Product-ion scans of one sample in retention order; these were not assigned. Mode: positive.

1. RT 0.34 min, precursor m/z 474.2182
S (> 50 %) at m/z 86.0971,132.1017.
W (≤ 15 %) at m/z 87.0986,91.0399,127.0379,133.1053,145.0499,163.0607,279.0388,365.1056.

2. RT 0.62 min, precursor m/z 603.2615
S (> 50 %) at m/z 243.1345.
M (15–50 %) at m/z 132.1019,197.1290,261.1440.
W (≤ 15 %) at m/z 86.0972,102.0570,198.1326,225.1240,244.1376,262.1480.

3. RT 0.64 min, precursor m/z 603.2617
S (> 50 %) at m/z 243.1339.
M (15–50 %) at m/z 132.1019,197.1293,261.1444.
W (≤ 15 %) at m/z 84.0455,86.0965,198.1307,225.1222,244.1359,262.1456.

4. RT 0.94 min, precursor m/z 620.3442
S (> 50 %) at m/z 540.0053.
M (15–50 %) at m/z 393.9706,455.9871,475.9930,477.9892,558.0161.
W (≤ 15 %) at m/z 331.9536,413.9767,415.9709,541.0071.

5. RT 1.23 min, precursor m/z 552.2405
S (> 50 %) at m/z 309.1089,337.1043,468.1985.
M (15–50 %) at m/z 180.0657,246.0975,339.1191,339.1555,349.1045,469.1992,498.2107.

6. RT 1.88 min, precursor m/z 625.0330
S (> 50 %) at m/z 622.0287.
M (15–50 %) at m/z 623.0316.
W (≤ 15 %) at m/z 393.9710,455.9871,475.9932,477.9908,540.0060,558.0171.

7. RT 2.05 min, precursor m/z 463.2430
S (> 50 %) at m/z 136.0753.
M (15–50 %) at m/z 129.1016.
W (≤ 15 %) at m/z 91.0544,119.0481,137.0796,181.0999,215.1404,239.1513,240.1350,299.1387.

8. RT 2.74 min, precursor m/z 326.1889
S (> 50 %) at m/z 129.1024.
M (15–50 %) at m/z 84.0820,216.1351.
W (≤ 15 %) at m/z 72.0825,104.0532,130.1069,212.1396,228.1767,276.1560,315.2039.

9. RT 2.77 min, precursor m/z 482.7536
S (> 50 %) at m/z 147.0767,244.1302.
M (15–50 %) at m/z 227.1011,237.1223,280.1655,285.1432,377.2165.
W (≤ 15 %) at m/z 181.0979,267.1309,461.2591.

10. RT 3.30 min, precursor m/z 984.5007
S (> 50 %) at m/z 984.4996.
M (15–50 %) at m/z 838.4323.
W (≤ 15 %) at m/z 157.0967,411.1876,496.2759,524.2674,638.3123,739.3603,820.4216,839.4304.

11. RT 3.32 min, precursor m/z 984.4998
S (> 50 %) at m/z 984.4973.
M (15–50 %) at m/z 411.1864,838.4305.
W (≤ 15 %) at m/z 157.0979,185.0914,437.2401,524.2726,638.3156,739.3658,839.4291.

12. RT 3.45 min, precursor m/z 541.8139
S (> 50 %) at m/z 244.1292.
M (15–50 %) at m/z 147.0767,216.0978,216.1343.
W (≤ 15 %) at m/z 129.1023,130.0500,227.1027,245.1322,303.1300,530.2925.

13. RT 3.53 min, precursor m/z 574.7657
S (> 50 %) at m/z 173.1283.
M (15–50 %) at m/z 86.0979,147.1136,201.1233,226.0815,244.1304,310.1768.
W (≤ 15 %) at m/z 136.0777,174.1315,355.1273.

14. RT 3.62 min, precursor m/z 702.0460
S (> 50 %) at m/z 244.1289.
M (15–50 %) at m/z 147.0765.
W (≤ 15 %) at m/z 129.1016,130.0501,226.1162,245.1312,354.2141,425.2534,504.2495,524.3206.

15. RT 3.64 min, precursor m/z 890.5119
S (> 50 %) at m/z 244.1287,890.5111.
M (15–50 %) at m/z 129.1031,326.1815,425.2516,426.2291,443.2626,504.2438,539.3215,556.3456.

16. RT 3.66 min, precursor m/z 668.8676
S (> 50 %) at m/z 136.0755,187.1069,244.1282.
M (15–50 %) at m/z 86.0975,129.1018,217.1176,230.1380,233.1291,261.1251,299.1386.

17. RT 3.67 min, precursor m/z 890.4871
S (> 50 %) at m/z 452.2144,470.2246,488.2354,569.2936,587.3023,890.4835.
M (15–50 %) at m/z 171.1125,300.1557,570.2960,658.3393.

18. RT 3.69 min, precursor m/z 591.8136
S (> 50 %) at m/z 187.1078,233.1282,261.1235.
M (15–50 %) at m/z 129.1021,136.0756,183.1500,211.1435,405.2135,424.1859,495.2230.

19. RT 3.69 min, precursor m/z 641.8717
S (> 50 %) at m/z 244.1290.
M (15–50 %) at m/z 147.0765.
W (≤ 15 %) at m/z 173.1280,201.1235,216.1329,227.1056,245.1320,245.1829,394.7074,398.2035.

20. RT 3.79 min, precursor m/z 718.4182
S (> 50 %) at m/z 244.1289.
M (15–50 %) at m/z 147.0765,169.1334,185.1648,245.1314,504.2461,524.3191.
W (≤ 15 %) at m/z 197.1286,226.1188,354.2135.

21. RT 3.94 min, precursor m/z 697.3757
S (> 50 %) at m/z 648.3875,648.8898,697.3765.
M (15–50 %) at m/z 201.1239,229.1175,477.7884,491.7854,534.3322,628.4122,649.3896.

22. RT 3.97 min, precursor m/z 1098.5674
S (> 50 %) at m/z 643.3298.
M (15–50 %) at m/z 357.1775,397.2085,456.2433,496.2791,644.3323,852.4500,1098.5652.
W (≤ 15 %) at m/z 284.1254,428.2494.

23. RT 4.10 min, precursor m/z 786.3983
S (> 50 %) at m/z 243.1089,390.1788.
M (15–50 %) at m/z 132.0754,217.1340,226.0820,233.1285,245.1279,261.1232,543.3142,640.3661.

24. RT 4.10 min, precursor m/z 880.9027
S (> 50 %) at m/z 718.3414.
M (15–50 %) at m/z 235.0942,349.1352,534.2174,605.2100,605.2554,622.2314,719.3400,832.3735,833.3686.

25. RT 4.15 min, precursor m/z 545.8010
S (> 50 %) at m/z 217.1337,227.1031,351.2024.
M (15–50 %) at m/z 120.0808,143.1176,199.1094,204.1340,245.1290,326.1703,338.6871.

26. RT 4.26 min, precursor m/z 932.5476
S (> 50 %) at m/z 932.5478.
M (15–50 %) at m/z 339.2039,452.2882,502.2672,615.3504,714.4202,715.4232,827.5033.
W (≤ 15 %) at m/z 211.1444,601.3347.

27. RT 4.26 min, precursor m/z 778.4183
S (> 50 %) at m/z 136.0760,181.0979,292.1295,421.1731.
M (15–50 %) at m/z 169.1333,275.1035,568.3362,568.8377,769.4390,778.4163.

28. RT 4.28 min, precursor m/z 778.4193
S (> 50 %) at m/z 136.0762,181.0974,292.1298.
M (15–50 %) at m/z 169.1324,197.1268,275.1072,293.1338,421.1742,778.4226.
W (≤ 15 %) at m/z 568.3358.

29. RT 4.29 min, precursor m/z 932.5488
S (> 50 %) at m/z 932.5479.
M (15–50 %) at m/z 339.2031,452.2901,502.2718,601.3336,615.3510,714.4190,715.4216,827.5036.
W (≤ 15 %) at m/z 211.1455.

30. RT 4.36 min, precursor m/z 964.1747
S (> 50 %) at m/z 129.1029,136.0769,187.1090,233.1295,261.1246,424.1847,495.2264,623.3215,781.4133,809.4250.

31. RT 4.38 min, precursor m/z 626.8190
S (> 50 %) at m/z 623.0358,624.0378.
W (≤ 15 %) at m/z 120.0818,191.1198,279.1732,347.1738,541.0107,542.0206,547.2283,625.0358.

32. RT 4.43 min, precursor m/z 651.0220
S (> 50 %) at m/z 120.0818,219.1494.
M (15–50 %) at m/z 141.1046,169.0989,199.1113,217.1333,227.1031,247.1443,326.1725.
W (≤ 15 %) at m/z 129.1022.

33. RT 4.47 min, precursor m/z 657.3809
S (> 50 %) at m/z 231.1720,395.2087,419.2195,500.2770.
M (15–50 %) at m/z 183.1503,211.1460,410.2140,443.7353,458.7405,515.2830.

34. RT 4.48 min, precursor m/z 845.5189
S (> 50 %) at m/z 845.5185.
M (15–50 %) at m/z 183.1503,211.1453,339.2048,452.2896,502.2693,601.3408,615.3534,714.4246.
W (≤ 15 %) at m/z 587.3583.

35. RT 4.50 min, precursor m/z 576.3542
S (> 50 %) at m/z 390.7327,404.7299,405.2309.
M (15–50 %) at m/z 86.0978,155.0824,183.1506,231.1719,342.2057,391.2339,410.2550.

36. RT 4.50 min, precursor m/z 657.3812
S (> 50 %) at m/z 86.0977,183.1508,211.1456,231.1717,395.2090,410.2141,419.2197,458.7413,467.7464,500.2776.

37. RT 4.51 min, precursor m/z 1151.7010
S (> 50 %) at m/z 1151.7018.
W (≤ 15 %) at m/z 155.0844,244.1305,410.2527,682.3956,694.3679,711.3933,1134.6832.

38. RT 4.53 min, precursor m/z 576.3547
S (> 50 %) at m/z 390.7333,404.7299,405.2315.
M (15–50 %) at m/z 86.0977,155.0827,183.1508,231.1722,342.2059,391.2339,410.2543.

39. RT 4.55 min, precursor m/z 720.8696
S (> 50 %) at m/z 233.1303,261.1253.
M (15–50 %) at m/z 129.1022,136.0778,187.1092,234.1339,424.1909,495.2270,623.3222.
W (≤ 15 %) at m/z 262.1268.

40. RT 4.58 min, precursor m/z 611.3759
S (> 50 %) at m/z 231.1720,377.2271,391.2248,391.7264,439.7509.
M (15–50 %) at m/z 183.1508,317.6898,440.2524,496.2943,496.7961.

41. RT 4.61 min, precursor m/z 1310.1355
S (> 50 %) at m/z 415.2376,1310.1343.
M (15–50 %) at m/z 605.2617,690.3472,718.3445,719.3476.
W (≤ 15 %) at m/z 183.1508,211.1445,416.2406,534.2252.

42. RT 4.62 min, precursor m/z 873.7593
S (> 50 %) at m/z 183.1504,188.0715,205.0999,211.1461,415.2360,718.3477.
M (15–50 %) at m/z 212.1051,416.2369,605.2594,719.3450.

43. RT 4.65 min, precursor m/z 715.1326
S (> 50 %) at m/z 217.1207,314.1729.
M (15–50 %) at m/z 110.0721,183.1521,211.1447,315.1757,473.2161,556.2924,586.3046,604.3149.

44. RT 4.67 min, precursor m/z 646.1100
S (> 50 %) at m/z 217.1205,251.1510,314.1743,364.2383.
M (15–50 %) at m/z 110.0714,166.0617,183.1511,211.1461,223.1590,574.3754.

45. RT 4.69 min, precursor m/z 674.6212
S (> 50 %) at m/z 217.1205,314.1747,365.1965,478.2812.
M (15–50 %) at m/z 110.0731,183.1515,211.1464,347.1854,366.1990,393.2405.

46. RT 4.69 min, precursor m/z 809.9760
S (> 50 %) at m/z 169.1351,197.1310,230.1148,240.1004,258.1101,342.2416,681.4256,681.9282,801.4693,809.9756.

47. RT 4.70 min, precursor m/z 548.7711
S (> 50 %) at m/z 120.0817.
M (15–50 %) at m/z 183.1513,211.1460,297.0938,325.0888,327.1048,339.2068,345.1160,355.0986,410.2434.

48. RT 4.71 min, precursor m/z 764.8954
S (> 50 %) at m/z 120.0819,295.1689,443.2142,478.7339.
M (15–50 %) at m/z 86.0984,452.2202,469.7288,479.2337,487.7377,552.2670.

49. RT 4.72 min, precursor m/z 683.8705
S (> 50 %) at m/z 120.0823,371.1937,406.7124,613.3190.
M (15–50 %) at m/z 86.0978,182.0841,295.1680,371.6939,403.1806,407.2140.

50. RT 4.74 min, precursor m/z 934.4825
S (> 50 %) at m/z 339.2070,656.3150,688.4109.
M (15–50 %) at m/z 183.1517,344.1317,410.2449,478.2725,689.4142,803.3849,934.4815.

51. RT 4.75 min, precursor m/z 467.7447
S (> 50 %) at m/z 120.0824,171.0784,183.1517.
M (15–50 %) at m/z 86.0985,211.1471,219.0824,247.0770,339.2072,410.2456.
W (≤ 15 %) at m/z 344.1318.

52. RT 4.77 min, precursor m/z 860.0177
S (> 50 %) at m/z 169.1362,230.1174,258.1124,860.0179.
M (15–50 %) at m/z 197.1314,615.8802,730.9634,731.4649,850.5108,851.0118.

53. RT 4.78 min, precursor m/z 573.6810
S (> 50 %) at m/z 169.1364,197.1318,230.1169.
M (15–50 %) at m/z 86.0982,167.0843,212.1062,231.1744,240.1008,258.1121,510.8086.

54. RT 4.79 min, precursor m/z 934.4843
S (> 50 %) at m/z 339.2083,384.1486,656.3158,688.4141.
M (15–50 %) at m/z 183.1519,211.1463,348.1239,366.1365,410.2506,913.5226.

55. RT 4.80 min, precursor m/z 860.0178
S (> 50 %) at m/z 169.1364,197.1318,230.1168,258.1120,860.0175.
M (15–50 %) at m/z 615.8809,730.9635,731.4646,850.5107,851.0124.

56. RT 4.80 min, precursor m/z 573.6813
S (> 50 %) at m/z 169.1362,212.1066,230.1167.
M (15–50 %) at m/z 86.0980,195.0794,197.1312,240.1007,258.1123,338.1400,510.8116.

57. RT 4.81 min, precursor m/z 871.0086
S (> 50 %) at m/z 871.0068.
W (≤ 15 %) at m/z 136.0767,169.1386,230.1164,258.1100,741.9568,742.4526,820.9736,861.9975,862.5126.

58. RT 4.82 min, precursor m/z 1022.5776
S (> 50 %) at m/z 441.3136,499.1915,529.2009,995.0593,995.5619,996.0624.
M (15–50 %) at m/z 370.1445,400.1568,511.1902,980.5574.

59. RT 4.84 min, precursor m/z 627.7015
S (> 50 %) at m/z 136.0777,181.1000,292.1329.
M (15–50 %) at m/z 86.0981,169.1359,197.1318,231.1736,258.1109,275.1065,421.1776.

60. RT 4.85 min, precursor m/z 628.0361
S (> 50 %) at m/z 136.0777,292.1329.
M (15–50 %) at m/z 86.0984,169.1371,181.0999,197.1310,231.1732,275.1051,421.1777.
W (≤ 15 %) at m/z 70.0669.

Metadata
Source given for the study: food metagenome
Instrument: maXis
This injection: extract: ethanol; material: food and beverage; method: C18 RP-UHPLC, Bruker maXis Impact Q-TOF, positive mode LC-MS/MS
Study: Global Foodomics dataset 3500
